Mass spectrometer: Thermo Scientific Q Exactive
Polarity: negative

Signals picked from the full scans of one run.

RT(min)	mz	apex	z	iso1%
2.98	225.026	6.8e4	-	-
2.99	132.900	2.3e5	-	-
2.99	150.887	2.1e5	-	-
2.99	132.954	1.0e5	-	-
2.99	155.911	9.0e4	-	-
2.99	130.015	8.0e4	-	-
2.99	157.908	6.9e4	-	-
2.99	154.881	6.9e4	-	-
2.99	166.837	6.5e4	-	-
2.99	326.760	4.3e4	-	-
2.99	132.868	4.0e4	-	-
2.99	133.014	3.9e4	-	-
3.00	162.842	2.5e5	-	-
3.00	164.839	2.5e5	-	-
3.00	152.884	2.1e5	-	-
3.00	268.801	1.7e5	-	-
3.00	130.061	9.3e4	-	-
3.01	250.982	3.6e5	-	-
3.01	194.906	3.2e5	-	-
3.01	182.930	2.6e5	1	14
3.01	209.934	2.5e5	-	-
3.01	252.979	1.4e5	-	-
3.01	288.909	1.2e5	-	-
3.01	270.798	1.2e5	-	-
3.01	166.835	8.7e4	-	-
3.01	164.838	8.6e4	-	-
3.01	76.959	7.4e4	-	-
3.01	212.929	6.3e4	-	-
3.01	212.840	6.0e4	-	-
3.01	168.832	4.0e4	-	-
3.02	254.882	2.9e5	-	-
3.02	209.949	2.9e5	1	14
3.02	74.962	1.6e5	-	-
3.02	196.994	1.2e5	-	-
3.02	211.931	9.2e4	-	-
3.02	266.804	8.9e4	-	-
3.02	117.075	7.9e4	-	-
3.02	134.945	6.1e4	-	-
3.02	191.859	5.6e4	-	-
3.02	293.029	5.5e4	-	-
